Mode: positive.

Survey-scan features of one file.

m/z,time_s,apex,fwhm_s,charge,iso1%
113.960,867,1.0e1,3,-,-
454.448,868,1.7e1,4,-,-
563.531,868,1.0e1,5,-,-
223.992,868,4.2e1,4,-,-
355.285,868,2.9e1,8,-,-
142.991,868,2.5e1,7,-,-
623.633,868,1.3e1,7,-,-
592.571,869,2.5e1,12,-,-
498.491,869,1.5e1,8,-,-
638.666,869,1.4e1,6,-,-
117.960,869,1.3e1,2,-,-
619.603,869,1.0e1,6,-,-
644.617,869,1.6e1,4,-,-
468.450,870,2.8e1,5,-,-
536.514,870,2.3e1,5,-,-
563.548,870,1.7e1,3,-,-
520.488,870,3.4e1,6,-,-
552.541,870,3.1e1,5,-,-
367.182,870,1.6e1,7,-,-
616.577,871,2.7e1,2,-,-
100.011,871,2.6e1,19,-,-
660.651,871,1.6e1,6,-,-
495.469,871,1.2e1,5,-,-
453.794,871,1.0e1,7,-,-
186.982,871,4.3e1,5,-,-
492.458,871,2.9e1,4,-,-
550.537,871,2.5e1,5,-,-
526.529,871,2.0e1,3,-,-
577.558,871,1.3e1,5,-,-
559.505,871,1.0e1,4,-,-
464.421,872,1.4e1,5,-,-
565.554,872,1.4e1,4,-,-
568.584,872,2.8e1,5,-,-
182.966,873,5.7e1,3,-,-
505.260,873,2.5e1,5,-,-
588.545,873,1.8e1,4,-,-
490.448,873,1.4e1,7,-,-
450.409,873,1.2e1,4,-,-
619.590,873,1.5e1,5,-,-
609.609,873,1.2e1,2,-,-
532.488,874,2.9e1,6,-,-
620.624,874,2.9e1,11,-,-
504.457,874,2.6e1,7,-,-
518.466,874,2.4e1,5,-,-
454.441,875,2.2e1,9,-,-
157.085,875,2.1e1,5,-,-
521.497,875,1.5e1,5,-,-
506.468,875,2.9e1,10,-,-
510.496,875,2.8e1,5,-,-
564.548,875,2.7e1,5,-,-
241.884,875,2.6e1,5,-,-
244.895,875,1.1e1,5,-,-
617.586,875,1.1e1,7,-,-
512.516,876,1.7e1,5,-,-
125.973,876,1.3e1,4,-,-
117.959,876,1.0e1,3,-,-
540.548,876,2.2e1,3,-,-
544.477,876,1.7e1,3,-,-
470.463,876,1.5e1,4,-,-
182.962,877,5.6e1,7,-,-
644.606,877,1.6e1,3,-,-
688.679,877,1.0e1,6,-,-
589.543,877,1.0e1,3,-,-
141.977,877,4.8e1,6,-,-
186.977,877,4.1e1,5,-,-
563.537,877,1.5e1,6,-,-
592.585,878,3.2e1,6,-,-
538.540,878,2.9e1,6,-,-
115.968,878,2.4e1,3,-,-
630.586,878,2.3e1,8,-,-
560.522,878,2.1e1,6,-,-
165.993,878,1.6e1,5,-,-
614.549,878,1.6e1,4,-,-
100.009,878,2.4e1,4,-,-
500.511,878,1.0e1,7,-,-
113.962,878,9.9e0,9,-,-
524.511,879,2.1e1,5,-,-
556.579,879,1.4e1,5,-,-
569.584,879,1.1e1,4,-,-
413.296,879,2.3e1,4,-,-
570.584,879,1.0e1,4,-,-
564.543,880,2.8e1,7,-,-
495.470,880,1.6e1,6,-,-
145.956,880,3.1e1,6,-,-
510.503,880,3.0e1,6,-,-
560.508,880,2.6e1,5,-,-
575.527,880,1.4e1,5,-,-
591.554,880,1.3e1,7,-,-
114.074,880,1.1e1,3,-,-
637.309,881,5.2e1,6,-,-
480.457,881,3.4e1,4,-,-
634.637,881,2.5e1,5,-,-
581.579,881,1.6e1,3,-,-
476.425,881,1.6e1,6,-,-
537.528,881,1.3e1,6,-,-
565.556,881,1.2e1,4,-,-
622.625,881,3.3e1,6,-,-
137.968,881,1.7e1,5,-,-
702.670,881,1.3e1,4,-,-
223.990,882,4.6e1,15,-,-
447.251,882,4.2e1,11,-,-
578.559,882,3.1e1,5,-,-
540.540,882,2.7e1,5,-,-
674.661,882,2.0e1,4,-,-
502.443,882,1.6e1,8,-,-
286.915,882,1.0e1,6,-,-
465.265,882,4.5e1,10,-,-
660.639,882,2.2e1,7,-,-
440.434,882,1.4e1,3,-,-
456.451,882,1.3e1,6,-,-
688.675,882,1.2e1,5,-,-
178.989,882,1.2e1,5,-,-
654.339,882,1.0e1,5,-,-
562.527,883,3.6e1,13,-,-
659.288,883,2.6e1,5,-,-
674.648,883,1.8e1,4,-,-
700.687,883,1.4e1,4,-,-
665.671,883,1.3e1,4,-,-
141.980,883,6.0e1,5,-,-
536.517,883,3.8e1,5,-,-
594.586,883,3.2e1,3,-,-
652.654,883,1.6e1,10,-,-
101.007,883,1.2e1,7,-,-
140.994,884,4.8e1,9,-,-
480.451,884,3.6e1,4,-,-
554.570,884,3.1e1,4,-,-
500.517,884,1.7e1,4,-,-
413.293,884,1.5e1,5,-,-
564.553,884,3.8e1,4,-,-
636.645,884,2.4e1,6,-,-
574.535,884,2.4e1,6,-,-
563.540,884,1.7e1,5,-,-
579.580,884,1.6e1,5,-,-
183.964,884,1.2e1,6,-,-
113.966,884,1.2e1,3,-,-
482.472,885,4.0e1,18,-,-
532.491,885,3.2e1,9,-,-
544.494,885,2.4e1,5,-,-
623.631,885,2.0e1,4,-,-
490.439,885,1.9e1,4,-,-
593.574,885,1.9e1,3,-,-
493.460,885,1.5e1,5,-,-
664.666,885,1.5e1,6,-,-
483.488,885,1.5e1,5,-,-
550.545,885,4.2e1,4,-,-
480.462,885,3.6e1,5,-,-
525.521,885,1.8e1,5,-,-
545.484,885,1.5e1,6,-,-
508.488,886,4.9e1,12,1,50
620.616,886,3.6e1,8,-,-
582.595,886,3.6e1,9,-,-
616.579,886,2.8e1,9,-,-
524.525,886,2.7e1,4,-,-
498.505,886,2.6e1,4,-,-
497.483,886,1.7e1,9,-,-
555.574,886,1.5e1,3,-,-
647.631,886,1.4e1,6,-,-
100.013,886,2.0e1,15,-,-
645.622,886,1.4e1,5,-,-
454.453,886,1.3e1,4,-,-
494.474,887,4.4e1,14,-,-
144.979,887,2.2e1,5,-,-
241.885,887,1.7e1,4,-,-
562.530,887,3.9e1,5,-,-
548.520,887,3.8e1,5,-,-
518.473,887,3.7e1,20,-,-
546.503,887,3.6e1,18,-,-
560.519,887,2.7e1,4,-,-
535.503,887,1.8e1,4,-,-
156.992,887,1.0e1,5,-,-
101.072,888,3.9e1,26,-,-
567.569,888,1.8e1,7,-,-
141.957,888,1.8e1,5,-,-
493.468,888,1.4e1,6,-,-
559.518,888,1.3e1,3,-,-
617.606,888,1.0e1,5,-,-
185.986,888,1.0e1,4,-,-
588.546,888,3.9e1,7,-,-
448.251,888,1.0e1,3,-,-
552.560,889,4.5e1,4,-,-
622.625,889,3.3e1,4,-,-
470.463,889,2.5e1,4,-,-
591.567,889,2.4e1,3,-,-
113.960,889,1.0e1,5,-,-
465.262,889,4.2e1,4,-,-
532.484,889,3.1e1,4,-,-
553.547,889,2.4e1,5,-,-
516.473,889,2.4e1,5,-,-
621.600,889,1.9e1,6,-,-
611.635,889,1.8e1,8,-,-
503.447,889,1.2e1,4,-,-
478.440,890,2.8e1,16,-,-
672.645,890,2.4e1,3,-,-
551.544,890,1.7e1,4,-,-
506.258,890,1.7e1,4,-,-
635.631,890,1.6e1,3,-,-
286.904,890,1.5e1,2,-,-
704.705,890,9.9e0,6,-,-
223.990,890,4.7e1,6,-,-
526.530,890,3.5e1,8,-,-
